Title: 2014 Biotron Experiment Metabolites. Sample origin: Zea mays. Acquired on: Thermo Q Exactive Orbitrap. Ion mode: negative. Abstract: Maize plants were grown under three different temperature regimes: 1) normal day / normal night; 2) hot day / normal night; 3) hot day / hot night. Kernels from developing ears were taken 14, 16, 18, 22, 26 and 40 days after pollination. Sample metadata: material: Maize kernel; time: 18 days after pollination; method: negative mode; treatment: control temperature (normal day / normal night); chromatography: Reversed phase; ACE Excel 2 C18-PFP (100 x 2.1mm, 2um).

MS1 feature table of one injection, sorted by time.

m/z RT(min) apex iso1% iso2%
73.029 0.85 7.6e4 - -
579.178 0.86 4.2e5 - -
516.204 0.86 3.6e5 - -
105.019 0.86 3.4e5 - -
555.132 0.86 2.5e5 - -
118.999 0.86 2.0e5 - -
289.115 0.86 1.7e5 - -
308.099 0.86 1.5e5 - -
511.107 0.86 1.3e5 - -
164.071 0.86 1.2e5 - -
111.020 0.86 6.2e4 - -
233.078 0.86 5.8e4 - -
474.182 0.86 3.1e5 - -
903.766 0.86 2.6e5 - -
453.102 0.86 2.4e5 - -
697.203 0.86 2.2e5 - -
713.676 0.86 2.0e5 - -
563.145 0.86 1.9e5 - -
606.075 0.86 1.1e5 - -
609.132 0.87 3.9e5 53 -
344.117 0.87 3.8e5 - -
966.756 0.87 3.0e5 81 -
780.190 0.87 2.9e5 - -
644.649 0.87 2.8e5 - -
904.269 0.87 1.2e5 - -
603.143 0.87 1.2e5 - -
535.152 0.87 7.8e4 - -
388.097 0.88 3.3e5 - -
522.149 0.88 3.1e5 - -
207.014 0.88 3.0e5 - -
203.020 0.88 3.0e5 - -
501.194 0.88 2.8e5 - -
387.905 0.88 2.6e5 - -
236.077 0.88 2.5e5 - -
386.319 0.88 1.9e5 - -
89.021 0.88 1.7e5 - -
453.078 0.88 1.6e5 - -
112.015 0.88 1.2e5 - -
524.161 0.88 3.2e5 - -
473.149 0.88 2.6e5 - -
412.144 0.88 1.3e5 - -
418.112 0.88 1.3e5 - -
861.272 0.88 7.3e4 - -
727.188 0.88 7.2e4 - -
114.056 0.88 7.2e4 - -
165.077 0.88 6.3e4 - -
90.757 0.88 6.0e4 - -
274.104 0.89 3.7e5 - -
903.269 0.89 3.3e5 - -
896.741 0.89 3.2e5 97 -
415.110 0.89 2.9e5 - -
371.119 0.89 2.9e5 - -
513.122 0.89 2.8e5 - -
664.159 0.89 2.4e5 - -
783.206 0.89 1.9e5 - -
603.117 0.89 1.7e5 - -
768.138 0.89 1.5e5 - -
503.162 0.89 1.3e5 - -
620.203 0.89 1.3e5 - -
727.142 0.89 1.3e5 - -
724.252 0.89 1.3e5 - -
480.111 0.89 1.2e5 - -
233.114 0.89 7.6e4 - -
822.222 0.89 6.5e4 - -
177.034 0.89 5.5e4 - -
388.319 0.89 5.2e4 - -
486.145 0.89 2.8e5 - -
535.188 0.89 2.8e5 - -
651.164 0.89 2.5e5 - -
537.166 0.89 2.2e5 - -
71.012 0.89 1.8e5 - -
528.168 0.89 1.6e5 - -
943.252 0.89 1.3e5 - -
405.107 0.89 1.1e5 - -
445.119 0.90 3.2e5 - -
688.173 0.90 2.2e5 - -
732.239 0.90 1.2e5 - -
450.128 0.90 1.1e5 - -
798.222 0.90 1.1e5 - -
96.960 0.90 4.1e5 - -
442.017 0.90 1.5e5 - -
294.029 0.90 1.0e5 - -
139.004 0.90 8.4e4 - -
745.111 0.90 8.1e4 - -
751.213 0.91 4.2e5 40 -
782.205 0.91 4.0e5 - -
720.204 0.91 3.2e5 - -
489.183 0.91 2.8e5 - -
203.103 0.91 1.1e5 - -
897.153 0.91 1.1e5 - -
737.144 0.91 8.7e4 - -
425.071 0.91 3.0e5 - -
409.095 0.91 2.9e5 - -
180.973 0.91 1.9e5 - -
512.102 0.91 1.9e5 - -
83.025 0.91 1.5e5 - -
173.009 0.91 1.2e5 - -
343.125 0.91 1.1e5 - -
459.045 0.91 1.1e5 - -
411.126 0.91 1.0e5 - -
